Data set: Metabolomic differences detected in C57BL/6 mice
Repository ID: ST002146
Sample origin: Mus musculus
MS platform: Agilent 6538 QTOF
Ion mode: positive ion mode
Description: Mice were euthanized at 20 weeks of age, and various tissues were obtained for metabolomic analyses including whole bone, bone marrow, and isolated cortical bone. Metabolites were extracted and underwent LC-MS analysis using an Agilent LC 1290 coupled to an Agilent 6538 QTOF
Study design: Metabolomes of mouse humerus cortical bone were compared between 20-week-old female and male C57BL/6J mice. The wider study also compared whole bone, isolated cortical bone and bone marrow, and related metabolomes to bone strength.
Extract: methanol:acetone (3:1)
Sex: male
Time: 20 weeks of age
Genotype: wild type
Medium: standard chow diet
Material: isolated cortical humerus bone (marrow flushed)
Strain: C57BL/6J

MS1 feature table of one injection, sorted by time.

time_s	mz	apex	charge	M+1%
144	787.831	1.7e3	-	-
144	796.857	1.6e3	-	-
144	855.816	1.6e3	-	-
144	657.300	1.5e3	-	-
144	228.155	1.4e3	-	-
144	940.792	1.3e3	-	-
146	315.156	6.2e3	-	-
146	928.611	4.0e3	1	88
146	307.059	3.7e3	-	-
146	430.908	3.4e3	-	-
146	268.958	3.2e3	-	-
146	651.855	2.6e3	-	-
146	736.831	2.2e3	-	-
146	477.294	2.1e3	-	-
146	559.288	1.9e3	-	-
146	719.843	1.8e3	-	-
146	475.298	1.8e3	-	-
146	561.247	1.7e3	-	-
146	821.818	1.6e3	-	-
146	423.941	1.6e3	-	-
146	627.892	1.6e3	-	-
146	932.825	1.3e3	-	-
147	454.276	6.7e3	1	31
147	885.566	4.5e3	1	47
147	379.913	3.8e3	-	-
147	515.882	3.2e3	-	-
147	285.947	3.2e3	-	-
147	583.873	3.1e3	-	-
147	328.198	2.8e3	-	-
147	483.782	1.7e3	-	-
147	862.487	1.5e3	-	-
147	897.807	1.3e3	-	-
147	915.832	1.2e3	-	-
149	551.305	3.6e3	2	62
149	901.538	2.9e3	-	-
149	600.860	2.9e3	-	-
149	462.264	2.8e3	-	-
149	617.850	2.3e3	-	-
149	127.118	1.8e3	-	-
149	276.898	1.6e3	-	-
149	508.915	1.6e3	-	-
149	372.943	1.6e3	-	-
149	838.814	1.5e3	-	-
149	446.879	1.4e3	-	-
149	888.786	1.4e3	-	-
150	464.885	4.3e3	-	-
150	151.121	3.7e3	-	-
150	287.961	3.2e3	-	-
150	396.897	2.7e3	-	-
150	549.861	2.5e3	-	-
150	472.920	2.2e3	-	-
150	685.842	1.9e3	-	-
150	554.863	1.9e3	-	-
150	256.957	1.8e3	-	-
150	906.791	1.6e3	-	-
150	881.821	1.4e3	-	-
150	439.929	1.3e3	-	-
150	1035.633	1.3e3	-	-
151	259.909	7.6e3	-	-
151	297.974	4.9e3	-	-
151	175.952	4.5e3	-	-
151	106.948	3.7e3	-	-
151	260.925	3.4e3	-	-
151	154.082	2.7e3	-	-
151	701.808	2.5e3	-	-
151	481.879	2.5e3	-	-
151	668.844	2.4e3	-	-
151	557.874	2.1e3	-	-
151	616.830	1.9e3	-	-
151	407.217	1.4e3	-	-
151	624.863	1.3e3	-	-
151	191.923	1.3e3	-	-
151	345.016	1.2e3	-	-
153	529.814	5.7e3	-	-
153	539.262	5.4e3	-	-
153	319.953	4.6e3	-	-
153	387.941	4.0e3	-	-
153	540.345	2.9e3	-	-
153	106.952	2.4e3	-	-
153	205.123	1.8e3	-	-
153	222.164	1.8e3	-	-
153	769.798	1.8e3	-	-
153	420.903	1.5e3	-	-
153	735.821	1.5e3	-	-
154	455.923	4.2e3	-	-
154	532.355	3.4e3	-	-
154	463.873	2.6e3	-	-
154	472.913	2.6e3	-	-
154	282.277	2.4e3	-	-
154	395.886	2.3e3	-	-
154	511.822	2.3e3	-	-
154	208.147	2.0e3	-	-
154	119.123	1.6e3	-	-
154	667.828	1.5e3	-	-
154	905.774	1.4e3	-	-
154	133.956	1.3e3	-	-
155	226.152	8.8e3	1	27
155	242.922	7.6e3	-	-
155	200.064	6.3e3	-	-
155	302.965	6.1e3	-	-
155	139.910	6.0e3	-	-
155	504.820	4.1e3	2	50
155	373.239	3.8e3	-	-
155	370.951	3.5e3	-	-
155	1007.580	3.3e3	1	60
155	272.178	3.0e3	-	-
155	555.232	2.7e3	-	-
155	229.149	2.6e3	-	-
155	213.139	2.6e3	-	-
155	362.917	2.5e3	-	-
155	228.970	2.2e3	-	-
155	599.846	2.2e3	-	-
155	280.981	2.1e3	-	-
155	318.940	2.0e3	-	-
155	972.633	2.0e3	-	-
155	685.350	1.9e3	-	-
155	461.188	1.9e3	-	-
155	202.175	1.8e3	-	-
155	625.863	1.8e3	-	-
155	752.804	1.8e3	-	-
155	438.937	1.8e3	-	-
155	684.822	1.7e3	-	-
155	591.900	1.3e3	-	-
155	490.306	1.3e3	-	-
157	250.950	8.3e3	-	-
157	396.211	4.1e3	-	-
157	263.070	2.8e3	-	-
157	573.315	2.6e3	-	-
157	122.923	2.2e3	-	-
157	403.911	2.1e3	-	-
157	454.164	1.9e3	-	-
157	633.823	1.5e3	-	-
157	403.003	1.4e3	-	-
158	217.103	5.6e3	-	-
158	505.797	4.9e3	-	-
158	335.930	2.3e3	-	-
158	488.890	1.8e3	-	-
158	437.190	1.8e3	-	-
158	310.303	1.4e3	-	-
159	484.279	5.8e3	2	59
159	476.793	4.6e3	-	-
159	332.953	3.6e3	-	-
159	581.304	2.4e3	-	-
159	581.816	2.2e3	-	-
159	333.969	2.1e3	-	-
159	178.117	1.9e3	-	-
159	929.592	1.7e3	-	-
159	489.298	1.6e3	-	-
161	484.272	7.5e3	2	46
161	371.011	5.5e3	-	-
161	464.248	3.5e3	-	-
161	945.565	2.9e3	1	39
161	220.958	2.4e3	-	-
161	473.813	2.0e3	-	-
161	349.943	1.7e3	-	-
161	973.630	1.6e3	-	-
161	457.268	1.4e3	-	-
162	197.983	4.5e3	-	-
162	385.171	3.4e3	-	-
162	423.999	3.2e3	-	-
162	464.997	3.0e3	-	-
162	492.264	2.6e3	-	-
162	428.990	2.4e3	-	-
162	466.010	2.3e3	-	-
162	266.925	2.0e3	-	-
162	498.977	1.9e3	3	95
162	495.827	1.9e3	-	-
162	656.997	1.7e3	-	-
162	165.135	1.7e3	-	-
162	199.125	1.6e3	-	-
162	481.986	1.6e3	-	-
164	361.005	3.3e3	-	-
164	213.952	2.8e3	-	-
164	483.002	2.4e3	-	-
164	529.030	2.0e3	-	-
164	640.002	1.7e3	-	-
164	597.991	1.6e3	-	-
165	398.020	5.5e3	-	-
165	503.056	4.6e3	-	-
165	413.997	4.5e3	-	-
165	386.989	3.7e3	-	-
165	526.833	3.5e3	2	65
165	519.031	3.4e3	-	-
165	340.355	3.2e3	-	-
165	575.116	3.1e3	-	-
165	444.969	3.0e3	-	-
165	514.272	2.8e3	-	-
165	534.821	2.7e3	2	64
165	178.986	2.6e3	-	-
165	481.070	2.0e3	-	-
165	141.105	1.8e3	-	-
165	402.020	1.6e3	-	-
165	127.122	1.4e3	-	-
165	196.128	1.3e3	-	-
165	513.019	1.3e3	-	-
165	340.028	1.2e3	-	-
166	198.978	5.7e3	-	-
166	407.014	5.5e3	-	-
166	331.020	3.8e3	-	-
166	354.997	3.5e3	-	-
